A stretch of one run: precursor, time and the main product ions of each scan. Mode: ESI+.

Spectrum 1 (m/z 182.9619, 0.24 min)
m/z 86.9928,2; 98.9772,1; 105.0034,3; 116.9882,9; 134.9989,85; 144.9832,7; 153.0096,56; 154.9670,1; 158.0153,2; 162.9939,100; 172.9781,14; 176.0258,1; 181.0045,1

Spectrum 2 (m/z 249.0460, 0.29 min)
m/z 101.0084,6; 119.0190,12; 129.0033,62; 131.0190,8; 143.0190,47; 147.0139,100; 155.0189,41; 159.0139,30; 161.0296,28; 171.0139,14; 173.0296,39; 177.0245,19; 185.0296,8; 189.0244,64; 207.0350,6; 221.0508,10; 231.0354,5; 249.0456,59

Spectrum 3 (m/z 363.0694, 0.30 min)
m/z 189.0096,4; 215.0242,4; 219.0209,4; 229.0049,6; 233.0363,7; 237.0302,3; 241.0044,5; 243.0207,14; 255.0211,4; 257.0365,16; 261.0315,40; 269.0362,12; 273.0315,16; 275.0494,8; 287.0474,6; 289.0247,4; 317.0576,5; 363.0684,100

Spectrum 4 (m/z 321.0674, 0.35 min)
m/z 143.0189,4; 152.0708,4; 155.0191,4; 161.0301,5; 173.0299,8; 175.0452,2; 189.0611,3; 201.0246,51; 203.0408,2; 213.0251,13; 215.0773,2; 219.0355,100; 231.0356,14; 237.0461,4; 242.0513,4; 249.0461,9; 261.0476,6; 321.0681,7

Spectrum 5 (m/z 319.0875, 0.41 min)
m/z 121.0652,3; 131.0555,3; 143.0187,4; 157.0350,3; 161.0294,3; 173.0298,3; 173.0661,14; 175.0456,9; 191.0768,4; 199.0453,72; 201.0610,3; 211.0457,15; 217.0561,100; 229.0563,21; 235.0670,4; 240.0714,3; 247.0674,9; 259.0688,5

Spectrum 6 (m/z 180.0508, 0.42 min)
m/z 85.0652,4; 96.0444,4; 100.0245,6; 103.0243,3; 118.0350,4; 121.0649,27; 129.0396,7; 131.0555,88; 145.0652,4; 147.0505,6; 149.0661,100; 154.0715,35; 157.0349,23; 162.0915,9; 163.0754,6; 172.0822,36; 175.0454,93; 180.0505,6

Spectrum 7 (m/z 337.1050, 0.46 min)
m/z 175.0283,6; 176.0774,6; 192.0663,4; 193.0399,4; 200.0053,3; 212.1129,38; 217.0391,12; 230.1240,39; 238.0939,10; 256.1030,72; 274.1148,11; 337.1046,100

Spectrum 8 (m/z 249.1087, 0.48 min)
m/z 129.0033,5; 143.0191,3; 147.0141,12; 155.0187,3; 159.0140,3; 161.0299,3; 173.0297,4; 185.0656,3; 185.1109,4; 189.0246,8; 201.0609,10; 203.0582,2; 203.0764,12; 208.0822,4; 219.0723,5; 221.0877,22; 226.0927,100; 244.1034,92

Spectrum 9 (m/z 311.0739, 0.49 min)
m/z 70.0654,4; 84.0810,4; 85.0252,3; 113.0210,6; 117.0546,3; 122.0716,7; 149.0211,3; 179.0831,3; 185.0430,4; 213.0360,9; 221.0900,4; 239.0520,4; 293.1197,4; 311.0743,100

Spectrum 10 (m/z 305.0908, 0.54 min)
m/z 56.9654,11; 84.0810,5; 131.0018,7; 133.0176,19; 146.1175,5; 151.0283,12; 158.0606,5; 189.0078,13; 189.0440,19; 191.0594,100; 207.0172,8; 207.0340,6; 207.0533,5; 209.0701,47; 233.0702,13; 277.1570,4; 287.0814,31; 305.0906,33

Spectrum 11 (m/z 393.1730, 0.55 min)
m/z 56.0744,9; 102.9131,10; 105.0702,100; 303.1714,33; 380.9773,12

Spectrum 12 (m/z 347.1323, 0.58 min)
m/z 57.9357,4; 98.0390,5; 148.0937,6; 167.0817,14; 191.0594,7; 207.0319,7; 213.0428,6; 310.6884,6; 347.1308,100

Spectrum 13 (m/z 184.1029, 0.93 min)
m/z 56.9654,4; 87.0441,5; 138.0917,11; 142.0866,10; 161.0132,4; 166.0496,8; 166.0865,5; 184.1031,100

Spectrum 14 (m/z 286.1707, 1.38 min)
m/z 54.0736,4; 128.1070,6; 202.9823,9; 220.9932,8; 225.0344,6; 227.0289,12; 244.9758,11; 268.1609,9; 286.1710,100

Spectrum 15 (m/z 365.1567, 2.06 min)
m/z 189.0439,4; 207.0547,5; 233.0698,11; 251.0808,7; 259.0863,3; 277.0966,6; 321.1244,9; 347.1272,6; 347.1683,93; 365.1557,100

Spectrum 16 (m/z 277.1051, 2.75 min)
m/z 69.0706,2; 93.0702,2; 109.0648,3; 121.0652,3; 121.1020,2; 123.0443,2; 123.0803,3; 125.0965,3; 147.1169,2; 149.0599,2; 149.0957,2; 151.0769,2; 159.1169,2; 181.0497,4; 191.1068,3; 259.1453,2; 259.1707,4; 277.1055,100

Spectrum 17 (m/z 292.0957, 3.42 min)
m/z 67.0549,3; 69.0704,4; 79.9673,3; 81.0704,4; 97.0657,3; 99.0443,4; 103.0925,3; 105.0340,6; 121.0655,5; 143.0951,4; 158.8194,3; 166.0871,4; 274.1471,4; 274.1889,10; 292.0967,100

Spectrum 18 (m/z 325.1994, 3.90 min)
m/z 81.0700,9; 93.0698,8; 95.0855,11; 97.0650,14; 99.0439,12; 107.0856,8; 109.1010,11; 123.0806,10; 133.1007,8; 135.0208,17; 137.0959,9; 149.0596,9; 151.0753,13; 155.1063,9; 179.0338,10; 289.1794,11; 307.1891,12; 325.1983,100

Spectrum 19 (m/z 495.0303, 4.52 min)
m/z 131.0492,7; 171.0807,3; 173.0965,2; 221.0600,6; 234.0679,12; 235.0756,3; 246.9254,21; 249.0549,10; 261.0547,2; 262.0628,18; 263.0704,5; 264.0785,2; 304.9310,100; 307.0604,4; 308.0682,18; 321.0765,2; 388.9678,3; 477.0198,14

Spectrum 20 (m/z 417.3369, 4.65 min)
m/z 69.0704,25; 81.0703,51; 93.0700,32; 95.0858,54; 107.0858,36; 109.1015,50; 119.0855,46; 121.1015,23; 133.1014,23; 145.1018,27; 147.1170,29; 149.1330,24; 159.1171,32; 161.1329,28; 255.2104,22; 381.3165,71; 399.3271,100; 417.3413,56

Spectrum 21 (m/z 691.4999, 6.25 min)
m/z 67.0547,9; 85.1012,7; 89.0599,13; 95.0857,7; 121.0292,7; 125.0960,15; 149.0595,9; 227.1280,11; 275.2008,9; 304.8743,8; 355.3449,9; 606.4547,8; 646.5288,8; 691.4971,100

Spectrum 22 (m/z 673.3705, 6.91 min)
m/z 57.0639,5; 69.0069,5; 71.0856,5; 132.1478,5; 200.2284,6; 239.3012,6; 305.1364,11; 365.7814,6; 395.4105,7; 407.2048,100; 407.2586,8; 652.0128,7; 673.3707,44

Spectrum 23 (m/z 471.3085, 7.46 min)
m/z 51.0555,4; 94.0900,5; 111.1429,6; 210.8175,6; 215.1050,46; 270.1996,6; 326.1602,5; 471.3069,100

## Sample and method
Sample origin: Homo sapiens
Instrument: Q Exactive
Sample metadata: material: feces swab; clinical group: Staphylococcus aureus device infection; time: day 6; method: C18 reverse phase, positive ESI, Q Exactive; treatment: bacteriophage therapy with antibiotics; extract: ethanol-water (9:1)
Title: Bacteriophage
Keywords: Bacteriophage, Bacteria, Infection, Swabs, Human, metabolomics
